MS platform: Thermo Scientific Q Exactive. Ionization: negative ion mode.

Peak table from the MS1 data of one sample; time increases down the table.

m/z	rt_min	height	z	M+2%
321.080	5.62	3.5e5	-	-
547.168	5.62	2.3e5	-	-
261.059	5.62	2.0e5	-	-
264.072	5.62	1.3e5	-	-
205.052	5.62	1.2e5	-	-
218.033	5.62	1.1e5	-	-
105.955	5.62	1.1e5	-	-
338.047	5.62	8.6e4	-	-
403.083	5.62	7.9e4	-	-
441.122	5.62	7.3e4	-	-
72.017	5.62	7.0e4	-	-
355.018	5.62	6.0e4	-	-
239.196	5.63	9.5e4	-	-
83.014	5.63	6.1e4	-	-
89.051	5.63	5.4e4	-	-
269.088	5.63	5.3e4	-	-
463.093	5.63	5.1e4	-	-
95.014	5.64	1.8e5	-	-
103.004	5.64	4.4e4	-	-
72.993	5.65	3.0e5	-	-
181.072	5.65	3.0e5	-	-
517.107	5.65	8.3e4	-	-
150.921	5.65	4.8e4	-	-
130.059	5.65	4.2e4	-	-
85.029	5.67	3.7e5	-	-
105.019	5.67	2.4e5	-	-
225.061	5.67	1.3e5	-	-
268.048	5.67	4.3e4	-	-
366.109	5.68	4.6e5	-	-
263.097	5.68	4.2e5	1	-
242.176	5.68	3.5e5	-	-
187.072	5.68	2.1e5	-	-
241.930	5.68	1.7e5	-	-
178.978	5.68	1.5e5	-	-
147.068	5.68	5.9e4	-	-
548.171	5.68	5.6e4	-	-
175.061	5.68	4.5e4	-	-
231.098	5.68	4.3e4	-	-
322.083	5.68	4.2e4	-	-
281.107	5.69	3.0e5	1	-
114.056	5.69	1.2e5	-	-
102.028	5.69	1.2e5	-	-
135.045	5.69	9.9e4	-	-
119.077	5.69	8.0e4	-	-
97.029	5.69	6.7e4	-	-
88.997	5.69	5.6e4	-	-
179.134	5.69	5.2e4	-	-
149.045	5.70	4.2e5	-	-
116.929	5.70	1.6e5	-	-
125.024	5.70	1.3e5	-	-
133.051	5.70	8.2e4	-	-
116.044	5.70	7.4e4	-	-
127.015	5.70	4.5e4	-	-
181.060	5.71	2.8e5	-	-
546.172	5.71	6.0e4	-	-
90.933	5.71	5.5e4	-	-
369.109	5.71	4.5e4	-	-
96.962	5.72	5.3e4	-	-
158.939	5.73	1.7e5	-	-
223.046	5.73	9.1e4	-	-
181.014	5.73	4.7e4	-	-
119.077	5.74	2.6e5	-	-
99.009	5.74	1.9e5	-	-
141.070	5.74	1.1e5	-	-
191.020	5.74	9.8e4	-	-
106.024	5.74	9.0e4	-	-
221.067	5.74	8.0e4	-	-
299.006	5.74	7.4e4	-	-
118.994	5.75	1.9e5	-	-
178.980	5.75	8.5e4	-	-
158.082	5.75	5.8e4	-	-
148.063	5.75	5.2e4	-	-
238.960	5.75	5.0e4	-	-
305.023	5.75	4.9e4	-	-
88.998	5.76	4.8e4	-	-
98.007	5.77	1.1e5	-	-
408.144	5.77	6.8e4	-	-
125.018	5.78	3.3e5	-	-
228.081	5.78	1.6e5	-	-
241.932	5.78	1.0e5	-	-
140.964	5.78	9.7e4	-	-
245.027	5.79	5.1e4	-	-
239.197	5.80	5.3e4	-	-
283.030	5.81	6.4e4	-	-
255.047	5.82	1.9e5	-	-
148.952	5.82	8.8e4	-	-
264.033	5.82	5.1e4	-	-
126.936	5.82	4.3e4	-	-
242.176	5.83	3.6e5	-	-
126.905	5.83	2.4e5	-	-
216.099	5.83	5.6e4	-	-
106.986	5.84	1.3e5	-	-
118.993	5.85	2.4e5	-	-
102.056	5.85	2.2e5	-	-
140.963	5.85	1.3e5	-	-
162.940	5.86	1.8e5	-	-
129.019	5.86	1.5e5	-	-
277.033	5.86	6.7e4	-	-
397.075	5.86	6.4e4	-	-
94.972	5.87	2.5e5	-	-
106.025	5.87	7.8e4	-	-
369.110	5.87	4.8e4	-	-
217.011	5.87	4.3e4	-	-
114.936	5.88	2.7e5	-	-
100.004	5.88	2.0e5	-	-
79.957	5.88	1.4e5	-	-
135.030	5.88	1.3e5	-	-
135.045	5.88	1.3e5	-	-
111.947	5.88	1.2e5	-	-
155.874	5.88	9.1e4	-	-
136.862	5.88	6.9e4	-	-
232.975	5.88	5.3e4	-	-
375.010	5.88	4.8e4	-	-
112.004	5.89	5.7e4	-	-
213.015	5.89	5.2e4	-	-
90.010	5.89	5.1e4	-	-
182.989	5.89	4.6e4	-	-
281.108	5.90	2.9e5	-	-
103.957	5.90	2.8e5	-	-
162.077	5.90	2.6e5	-	-
207.051	5.90	2.5e5	-	-
181.071	5.90	1.3e5	-	-
108.046	5.90	1.3e5	-	-
147.030	5.90	1.2e5	-	-
122.025	5.90	9.5e4	-	-
146.046	5.90	9.3e4	-	-
225.015	5.90	7.3e4	-	-
110.036	5.90	6.5e4	-	-
180.041	5.90	6.3e4	-	-
206.067	5.90	5.9e4	-	-
180.030	5.90	5.1e4	-	-
92.025	5.90	5.0e4	-	-
150.056	5.90	4.9e4	-	-
294.960	5.90	4.2e4	-	-
233.086	5.91	3.6e5	-	-
177.040	5.91	2.9e5	-	-
237.061	5.91	2.7e5	-	-
235.181	5.91	1.4e5	-	-
322.123	5.91	1.3e5	-	-
135.045	5.91	1.2e5	-	-
215.051	5.91	9.7e4	-	-
165.040	5.91	9.5e4	-	-
191.108	5.91	8.1e4	-	-
124.040	5.91	7.5e4	-	-
346.260	5.91	7.0e4	-	-
120.017	5.91	6.8e4	-	-
158.910	5.91	4.5e4	-	-
435.031	5.92	2.2e5	-	-
97.977	5.92	1.8e5	-	-
180.957	5.92	5.7e4	-	-
417.322	5.92	4.5e4	-	-
139.975	5.92	1.2e5	-	-
257.942	5.92	6.6e4	-	-
355.919	5.93	1.5e5	-	-
430.929	5.93	1.0e5	-	-
453.896	5.93	9.1e4	-	-
533.008	5.93	8.8e4	-	-
158.970	5.94	4.0e5	-	-
744.852	5.94	2.4e5	-	-
352.732	5.94	1.4e5	-	-
240.952	5.94	1.4e5	-	-
92.011	5.94	1.1e5	-	-
688.809	5.94	8.6e4	-	-
161.963	5.94	7.7e4	-	-
219.006	5.94	7.0e4	-	-
436.946	5.94	6.9e4	-	-
412.922	5.94	5.9e4	-	-
650.871	5.94	5.6e4	-	-
452.901	5.95	4.5e5	-	-
354.924	5.95	3.7e5	-	-
550.878	5.95	3.4e5	1	47
356.941	5.95	3.0e5	-	-
434.948	5.95	2.9e5	-	-
506.887	5.95	2.7e5	-	-
686.810	5.95	2.2e5	-	-
312.932	5.95	1.9e5	-	-
158.058	5.95	1.9e5	-	-
454.917	5.95	1.9e5	-	-
784.788	5.95	1.9e5	-	-
258.964	5.95	1.8e5	-	-
314.980	5.95	1.8e5	-	-
256.947	5.95	1.7e5	-	-
410.909	5.95	1.5e5	-	-
882.763	5.95	1.4e5	-	-
532.924	5.95	1.3e5	-	-
353.157	5.95	1.3e5	-	-
171.006	5.95	1.1e5	-	-
187.001	5.95	1.1e5	-	-
212.957	5.95	1.1e5	-	-
328.900	5.95	1.0e5	-	-
844.827	5.95	9.7e4	-	-
145.968	5.95	8.8e4	-	-
230.923	5.95	8.7e4	-	-
334.948	5.95	7.4e4	-	-
746.832	5.95	6.4e4	-	-
330.898	5.95	6.1e4	-	-
151.051	5.95	5.5e4	-	-
159.053	5.96	3.4e5	-	-
746.850	5.96	1.4e5	-	-
338.929	5.96	1.2e5	-	-
76.012	5.96	1.1e5	-	-
552.894	5.96	1.1e5	-	-
650.853	5.96	9.5e4	-	-
630.902	5.96	6.7e4	-	-
238.093	5.96	5.9e4	-	-
97.977	5.97	2.7e5	-	-
114.020	5.97	1.4e5	-	-
454.899	5.97	1.4e5	-	-
172.985	5.97	1.2e5	-	-
508.885	5.97	1.0e5	-	-
356.922	5.97	9.7e4	-	-
786.786	5.97	9.0e4	-	-
510.933	5.97	6.8e4	-	-
158.997	5.98	3.2e5	-	-
158.925	5.98	3.1e5	-	-
354.949	5.98	3.0e5	-	-
648.855	5.98	2.8e5	-	-
332.953	5.98	2.3e5	-	-
254.838	5.98	1.8e5	-	-
157.931	5.98	1.8e5	-	-
135.051	5.98	1.6e5	-	-
588.833	5.98	1.6e5	-	-
143.978	5.98	8.4e4	-	-
453.904	5.98	7.5e4	-	-
687.810	5.98	7.4e4	-	-
114.980	5.99	1.6e5	-	-
144.973	5.99	1.6e5	-	-
412.957	5.99	9.8e4	-	-
353.159	5.99	9.5e4	-	-
353.210	5.99	7.9e4	-	-
299.002	5.99	5.5e4	-	-
137.996	6.00	1.7e5	-	-
311.938	6.00	8.0e4	-	-
160.968	6.00	7.2e4	-	-
409.914	6.00	5.7e4	-	-
158.923	6.01	2.2e5	-	-
97.977	6.01	1.7e5	-	-
112.040	6.01	1.1e5	-	-
284.267	6.01	1.0e5	-	-
281.248	6.01	4.9e4	-	-
157.014	6.02	3.5e5	-	-
156.968	6.02	2.7e5	-	-
604.865	6.02	5.1e4	-	-
490.857	6.03	1.4e5	-	-
105.955	6.03	1.3e5	-	-
99.009	6.03	1.1e5	-	-
590.832	6.03	4.7e4	-	-
158.970	6.04	3.2e5	-	-
392.880	6.04	2.1e5	-	-
147.068	6.04	2.0e5	-	-
166.016	6.04	9.1e4	-	-
102.020	6.04	8.1e4	-	-
112.004	6.04	7.5e4	-	-
168.030	6.04	7.4e4	-	-
623.573	6.04	6.3e4	-	-
297.243	6.04	6.2e4	-	-
180.066	6.04	5.5e4	-	-
213.186	6.04	4.8e4	-	-
595.542	6.04	4.7e4	-	-
205.160	6.04	4.2e4	-	-
233.086	6.05	1.5e5	-	-
180.957	6.05	1.2e5	-	-
168.066	6.05	1.1e5	-	-
346.260	6.05	9.0e4	-	-
237.061	6.05	8.9e4	-	-
166.050	6.05	7.1e4	-	-
156.002	6.05	6.1e4	-	-
182.955	6.05	6.1e4	-	-
181.071	6.05	5.9e4	-	-
183.102	6.05	5.6e4	-	-
86.025	6.05	5.3e4	-	-
147.030	6.05	5.3e4	-	-
125.036	6.05	5.3e4	-	-
206.067	6.05	5.3e4	-	-
492.855	6.05	4.6e4	-	-
352.213	6.05	4.5e4	-	-
194.082	6.05	4.3e4	-	-
103.957	6.06	2.9e5	-	-
135.045	6.06	1.4e5	-	-
239.059	6.06	1.3e5	-	-
197.049	6.06	1.2e5	-	-
322.123	6.06	1.1e5	-	-
114.980	6.06	1.1e5	-	-
136.040	6.06	9.4e4	-	-
265.075	6.06	9.3e4	-	-
161.045	6.06	9.1e4	-	-
207.051	6.06	8.4e4	-	-
124.040	6.06	7.9e4	-	-
180.037	6.06	6.2e4	-	-
266.187	6.06	6.0e4	-	-
181.091	6.06	5.7e4	-	-
120.017	6.06	5.6e4	-	-
392.937	6.06	4.9e4	-	-
225.062	6.06	4.6e4	-	-
158.072	6.06	4.4e4	-	-
221.030	6.06	4.3e4	-	-
590.813	6.06	4.3e4	-	-
150.002	6.07	3.0e5	-	-
148.061	6.07	2.2e5	-	-
235.181	6.07	1.6e5	-	-
293.176	6.07	1.1e5	1	-
215.051	6.07	9.9e4	-	-
146.046	6.07	7.8e4	-	-
222.098	6.07	6.3e4	-	-
155.072	6.07	5.4e4	-	-
289.087	6.07	4.8e4	-	-
247.181	6.07	4.8e4	-	-
248.973	6.07	4.5e4	-	-
111.056	6.07	4.3e4	-	-
181.035	6.07	4.3e4	-	-
108.046	6.08	1.4e5	-	-
110.036	6.08	6.8e4	-	-
105.955	6.09	2.0e5	-	-
281.108	6.09	1.5e5	-	-
94.030	6.09	8.7e4	-	-
225.015	6.09	6.5e4	-	-
112.923	6.09	6.0e4	-	-
179.918	6.09	5.1e4	-	-
94.981	6.10	2.8e5	-	-
211.134	6.10	1.2e5	-	-
171.957	6.10	7.3e4	-	-
394.878	6.10	5.2e4	-	-
213.015	6.10	4.8e4	-	-
180.030	6.10	4.2e4	-	-
118.994	6.11	2.7e5	-	-
146.908	6.11	1.4e5	-	-
140.964	6.11	1.2e5	-	-
107.994	6.11	8.9e4	-	-
148.952	6.11	8.5e4	-	-
492.836	6.11	6.2e4	-	-
118.030	6.11	5.1e4	-	-
139.015	6.11	4.3e4	-	-
123.056	6.11	4.2e4	-	-
141.030	6.12	6.2e4	-	-
117.955	6.12	5.0e4	-	-
136.863	6.13	4.6e5	-	-
294.903	6.13	2.4e5	-	-
174.992	6.13	1.1e5	-	-
180.923	6.13	8.4e4	-	-
394.859	6.13	6.7e4	-	-
76.012	6.13	6.3e4	-	-
111.947	6.13	6.3e4	-	-
79.957	6.13	5.9e4	-	-
187.097	6.13	4.5e4	-	-
82.030	6.14	2.9e5	-	-
161.944	6.14	1.3e5	-	-
135.030	6.14	1.1e5	-	-
116.935	6.14	9.6e4	-	-
90.028	6.14	9.4e4	-	-
105.019	6.14	8.0e4	-	-
144.067	6.14	6.6e4	-	-
133.051	6.14	5.9e4	-	-
252.892	6.14	5.8e4	-	-
296.901	6.14	4.8e4	-	-
157.871	6.14	4.7e4	-	-
88.040	6.14	4.6e4	-	-
148.063	6.14	4.6e4	-	-
94.981	6.14	4.2e5	-	-
127.897	6.14	3.6e5	-	-
117.019	6.14	3.5e5	-	-
156.929	6.14	2.4e5	-	-
114.936	6.14	2.2e5	-	-
155.874	6.14	1.6e5	-	-
183.004	6.14	1.2e5	-	-
165.040	6.14	1.1e5	-	-
159.066	6.14	1.0e5	-	-
160.949	6.14	1.0e5	-	-
236.861	6.14	7.2e4	-	-
185.082	6.14	6.7e4	-	-
181.014	6.14	5.1e4	-	-
96.009	6.14	4.6e4	-	-
213.149	6.14	4.3e4	-	-
242.176	6.15	3.4e5	1	-
119.077	6.15	2.8e5	-	-
241.156	6.15	2.3e5	-	-
137.024	6.15	2.3e5	-	-
98.025	6.15	1.7e5	-	-
136.862	6.15	1.3e5	-	-
256.236	6.15	1.3e5	-	-
145.050	6.15	1.2e5	-	-
126.056	6.15	9.8e4	-	-
148.907	6.15	7.5e4	-	-
171.066	6.15	6.8e4	-	-
119.008	6.15	5.9e4	-	-
228.160	6.15	5.1e4	-	-
201.113	6.15	4.9e4	-	-
188.073	6.15	4.4e4	-	-
121.039	6.16	3.1e5	-	-
96.970	6.16	2.0e5	-	-
278.929	6.16	1.2e5	-	-
123.989	6.16	1.0e5	-	-
376.906	6.16	6.7e4	-	-
98.967	6.16	5.8e4	-	-
173.082	6.16	5.4e4	-	-
143.915	6.16	5.4e4	-	-
220.887	6.16	5.3e4	-	-
165.019	6.16	5.0e4	-	-
99.926	6.16	4.8e4	-	-
156.927	6.17	4.6e5	-	-
118.993	6.17	2.6e5	-	-
